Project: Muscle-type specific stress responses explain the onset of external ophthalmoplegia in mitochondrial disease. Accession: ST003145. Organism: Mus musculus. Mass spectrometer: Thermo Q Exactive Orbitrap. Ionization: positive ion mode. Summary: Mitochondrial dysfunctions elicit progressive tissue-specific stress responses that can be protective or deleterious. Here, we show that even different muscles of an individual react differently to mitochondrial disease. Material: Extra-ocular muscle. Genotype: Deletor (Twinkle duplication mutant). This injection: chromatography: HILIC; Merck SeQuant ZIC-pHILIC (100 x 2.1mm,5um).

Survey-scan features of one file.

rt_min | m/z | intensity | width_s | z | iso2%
5.62 | 136.066 | 3.4e5 | 12 | 1 | 17
5.62 | 182.081 | 1.7e5 | 30 | - | -
5.63 | 126.066 | 2.5e5 | 16 | - | -
5.63 | 177.087 | 1.9e5 | 18 | - | -
5.65 | 114.055 | 2.3e5 | 11 | - | -
5.65 | 271.093 | 2.0e5 | 18 | - | -
5.67 | 82.053 | 1.3e6 | 8 | - | -
5.69 | 141.066 | 1.1e6 | 26 | 1 | -
5.69 | 69.045 | 7.5e5 | 9 | - | -
5.69 | 115.087 | 2.3e5 | 13 | - | -
5.69 | 249.121 | 1.8e5 | 13 | - | -
5.69 | 124.059 | 9.8e4 | 40 | - | -
5.71 | 167.092 | 2.5e5 | 8 | - | -
5.71 | 200.165 | 2.5e5 | 23 | - | -
5.71 | 117.066 | 1.8e5 | 20 | - | -
5.73 | 146.118 | 7.5e5 | 27 | - | -
5.73 | 413.258 | 1.7e5 | 23 | 1 | -
5.73 | 114.058 | 1.4e5 | 21 | - | -
5.73 | 355.172 | 1.2e5 | 9 | - | -
5.75 | 381.163 | 3.3e5 | 20 | - | -
5.75 | 220.143 | 1.9e5 | 25 | - | -
5.75 | 430.158 | 1.1e5 | 12 | - | -
5.77 | 111.092 | 1.9e5 | 4 | - | -
5.79 | 114.062 | 9.4e5 | 9 | - | -
5.79 | 86.071 | 4.4e5 | 8 | - | -
5.79 | 114.061 | 3.2e5 | 20 | - | -
5.79 | 114.055 | 3.1e5 | 12 | - | -
5.81 | 114.062 | 1.0e6 | 18 | - | -
5.81 | 59.061 | 8.8e5 | 23 | - | -
5.81 | 352.198 | 2.0e5 | 26 | - | -
5.81 | 114.079 | 1.3e5 | 18 | - | -
5.83 | 104.071 | 1.6e6 | 5 | - | -
5.83 | 218.128 | 1.8e5 | 23 | - | -
5.83 | 218.130 | 1.5e5 | 15 | - | -
5.83 | 227.114 | 1.3e5 | 14 | - | -
5.83 | 59.073 | 1.3e5 | 8 | - | -
5.83 | 70.065 | 1.2e5 | 8 | - | -
5.85 | 144.982 | 7.3e5 | 33 | - | -
5.85 | 86.071 | 4.4e5 | 12 | - | -
5.85 | 159.065 | 1.2e5 | 19 | - | -
5.87 | 228.122 | 5.1e5 | 14 | 1 | -
5.87 | 136.048 | 3.9e5 | 16 | - | -
5.87 | 372.186 | 2.6e5 | 18 | - | -
5.87 | 152.022 | 2.4e5 | 15 | - | -
5.87 | 72.081 | 2.4e5 | 11 | - | -
5.87 | 282.191 | 1.6e5 | 25 | - | -
5.87 | 219.137 | 1.4e5 | 9 | - | -
5.87 | 342.239 | 1.3e5 | 28 | - | -
5.87 | 155.093 | 9.2e4 | 20 | - | -
5.89 | 115.063 | 1.7e6 | 18 | 1 | -
5.89 | 255.144 | 1.3e6 | 22 | - | -
5.89 | 111.092 | 3.7e5 | 14 | - | -
5.89 | 181.053 | 1.9e5 | 18 | - | -
5.89 | 143.082 | 1.3e5 | 35 | - | -
5.89 | 118.091 | 1.2e5 | 21 | - | -
5.91 | 104.071 | 1.7e6 | 6 | - | -
5.91 | 137.081 | 9.6e5 | 6 | - | -
5.91 | 368.203 | 2.8e5 | 14 | - | -
5.91 | 104.107 | 2.6e5 | 21 | - | -
5.91 | 114.034 | 2.5e5 | 9 | - | -
5.91 | 366.152 | 1.7e5 | 11 | - | -
5.91 | 85.028 | 1.3e5 | 12 | - | -
5.91 | 307.144 | 1.2e5 | 18 | - | -
5.91 | 216.232 | 8.8e4 | 22 | - | -
5.93 | 242.114 | 6.5e5 | 37 | 1 | -
5.93 | 114.074 | 1.6e5 | 22 | - | -
5.93 | 201.052 | 1.5e5 | 21 | - | -
5.93 | 279.131 | 9.1e4 | 18 | - | -
5.95 | 276.144 | 7.4e5 | 21 | 1 | -
5.95 | 325.154 | 5.5e5 | 23 | 1 | -
5.95 | 58.065 | 2.6e5 | 36 | - | -
5.95 | 256.147 | 1.8e5 | 19 | - | -
5.95 | 168.066 | 1.5e5 | 19 | - | -
5.95 | 141.114 | 1.0e5 | 47 | - | -
5.95 | 149.081 | 9.6e4 | 13 | - | -
5.95 | 222.134 | 9.4e4 | 19 | - | -
5.97 | 294.155 | 1.3e6 | 23 | 1 | -
5.97 | 230.152 | 4.3e5 | 27 | - | -
5.97 | 229.145 | 3.4e5 | 28 | - | -
5.97 | 114.055 | 2.6e5 | 6 | - | -
5.99 | 101.060 | 3.3e5 | 6 | - | -
5.99 | 237.087 | 3.2e5 | 14 | - | -
5.99 | 72.081 | 2.4e5 | 7 | - | -
5.99 | 176.092 | 1.5e5 | 18 | - | -
5.99 | 57.034 | 1.3e5 | 19 | - | -
5.99 | 277.126 | 1.2e5 | 18 | - | -
5.99 | 174.076 | 9.9e4 | 13 | - | -
6.01 | 82.053 | 1.7e6 | 27 | - | -
6.01 | 81.045 | 6.5e5 | 18 | - | -
6.01 | 523.226 | 5.5e5 | 12 | 1 | -
6.01 | 410.217 | 1.3e5 | 12 | - | -
6.01 | 303.071 | 1.2e5 | 9 | - | -
6.01 | 232.129 | 1.1e5 | 9 | - | -
6.01 | 98.060 | 9.7e4 | 25 | - | -
6.01 | 209.117 | 8.9e4 | 25 | - | -
6.01 | 60.081 | 8.7e4 | 29 | - | -
6.02 | 262.116 | 5.6e5 | 11 | 2 | -
6.02 | 114.063 | 3.5e5 | 9 | - | -
6.02 | 252.125 | 2.5e5 | 13 | - | -
6.02 | 70.065 | 1.4e5 | 13 | - | -
6.02 | 59.073 | 1.3e5 | 12 | - | -
6.02 | 136.076 | 1.2e5 | 15 | - | -
6.02 | 118.082 | 1.1e5 | 7 | - | -
6.02 | 400.177 | 9.8e4 | 9 | - | -
6.02 | 304.176 | 9.2e4 | 21 | - | -
6.04 | 213.098 | 8.5e5 | 51 | 1 | -
6.04 | 166.092 | 8.2e5 | 15 | - | -
6.04 | 420.223 | 2.9e5 | 11 | - | -
6.04 | 164.038 | 2.3e5 | 16 | - | -
6.04 | 377.174 | 2.1e5 | 16 | - | -
6.04 | 476.230 | 2.0e5 | 9 | - | -
6.04 | 166.029 | 1.8e5 | 8 | - | -
6.04 | 149.081 | 1.8e5 | 14 | - | -
6.04 | 328.177 | 1.4e5 | 12 | - | -
6.04 | 251.128 | 1.3e5 | 11 | - | -
6.04 | 311.151 | 1.1e5 | 11 | - | -
6.04 | 57.034 | 9.6e4 | 11 | - | -
6.06 | 103.054 | 6.4e5 | 19 | 1 | -
6.06 | 71.049 | 5.7e5 | 6 | - | -
6.06 | 229.167 | 4.3e5 | 26 | - | -
6.06 | 144.081 | 3.9e5 | 18 | - | -
6.06 | 166.077 | 3.7e5 | 11 | - | -
6.06 | 149.117 | 2.9e5 | 20 | - | -
6.06 | 166.098 | 2.5e5 | 13 | - | -
6.06 | 229.139 | 1.8e5 | 19 | - | -
6.06 | 166.107 | 1.7e5 | 8 | - | -
6.06 | 274.165 | 1.5e5 | 19 | - | -
6.06 | 77.038 | 1.3e5 | 7 | - | -
6.06 | 139.075 | 8.8e4 | 20 | - | -
6.06 | 76.039 | 8.8e4 | 22 | - | -
6.08 | 149.060 | 4.7e5 | 20 | - | -
6.08 | 190.086 | 3.7e5 | 18 | - | -
6.08 | 394.199 | 3.4e5 | 16 | 1 | -
6.08 | 275.171 | 3.0e5 | 14 | - | -
6.08 | 331.165 | 2.7e5 | 12 | - | -
6.08 | 479.192 | 2.2e5 | 12 | - | -
6.08 | 131.070 | 1.4e5 | 22 | - | -
6.08 | 393.202 | 1.3e5 | 13 | - | -
6.08 | 107.049 | 1.0e5 | 20 | - | -
6.10 | 184.118 | 1.8e6 | 19 | 1 | -
6.10 | 332.170 | 1.3e6 | 15 | 1 | -
6.10 | 131.049 | 5.5e5 | 16 | - | -
6.10 | 207.113 | 4.9e5 | 20 | 1 | -
6.10 | 131.045 | 3.7e5 | 12 | - | -
6.10 | 404.218 | 2.9e5 | 22 | 1 | -
6.10 | 328.150 | 2.4e5 | 12 | - | -
6.10 | 91.054 | 1.6e5 | 16 | - | -
6.10 | 88.039 | 1.6e5 | 11 | - | -
6.10 | 93.070 | 1.6e5 | 20 | - | -
6.10 | 75.044 | 1.1e5 | 18 | - | -
6.10 | 250.140 | 1.0e5 | 20 | - | -
6.12 | 215.139 | 4.0e5 | 12 | - | -
6.12 | 172.133 | 3.7e5 | 12 | - | -
6.12 | 222.054 | 2.9e5 | 14 | - | -
6.12 | 206.102 | 1.8e5 | 18 | - | -
6.12 | 229.170 | 1.7e5 | 23 | - | -
6.12 | 70.065 | 1.5e5 | 5 | - | -
6.12 | 297.153 | 1.1e5 | 18 | - | -
6.12 | 313.127 | 1.0e5 | 14 | - | -
6.12 | 146.027 | 1.0e5 | 21 | - | -
6.12 | 162.113 | 9.0e4 | 30 | - | -
6.14 | 330.060 | 2.1e6 | 15 | 1 | -
6.14 | 83.049 | 8.9e5 | 7 | 1 | -
6.14 | 166.094 | 7.6e5 | 22 | - | -
6.14 | 167.084 | 4.8e5 | 18 | - | -
6.14 | 118.065 | 4.1e5 | 16 | - | -
6.14 | 166.073 | 3.9e5 | 7 | - | -
6.14 | 166.143 | 2.0e5 | 21 | - | -
6.14 | 410.156 | 1.3e5 | 11 | - | -
6.14 | 113.035 | 9.8e4 | 18 | - | -
6.14 | 121.078 | 8.7e4 | 19 | - | -
6.16 | 82.053 | 1.4e6 | 12 | 1 | 6
6.16 | 71.049 | 1.3e6 | 7 | 1 | -
6.16 | 130.086 | 6.0e5 | 20 | - | -
6.16 | 168.093 | 3.5e5 | 20 | - | -
6.16 | 227.139 | 2.9e5 | 42 | - | -
6.16 | 137.075 | 1.6e5 | 11 | - | -
6.18 | 318.191 | 4.2e5 | 36 | 1 | -
6.18 | 137.086 | 2.1e5 | 23 | - | -
6.18 | 203.103 | 1.3e5 | 27 | - | -
6.18 | 541.147 | 1.2e5 | 14 | - | -
6.18 | 270.155 | 1.1e5 | 18 | - | -
6.18 | 292.191 | 9.2e4 | 40 | - | -
6.20 | 281.140 | 2.0e6 | 36 | - | -
6.20 | 302.160 | 5.3e5 | 16 | 1 | -
6.20 | 280.144 | 5.1e5 | 22 | - | -
6.20 | 297.171 | 3.0e5 | 36 | - | -
6.20 | 250.051 | 2.8e5 | 23 | - | -
6.20 | 80.049 | 1.4e5 | 35 | - | -
6.20 | 330.166 | 9.8e4 | 14 | - | -
6.22 | 362.086 | 8.9e5 | 16 | 1 | -
6.22 | 269.124 | 2.2e5 | 19 | - | -
6.22 | 245.077 | 2.1e5 | 16 | - | -
6.22 | 205.047 | 1.9e5 | 29 | - | -
6.22 | 226.082 | 1.7e5 | 18 | - | -
6.22 | 330.123 | 1.4e5 | 21 | - | -
6.22 | 402.176 | 9.2e4 | 22 | - | -
6.24 | 101.060 | 1.6e6 | 13 | 1 | -
6.24 | 137.046 | 1.3e6 | 5 | - | -
6.24 | 189.073 | 7.9e5 | 21 | 1 | -
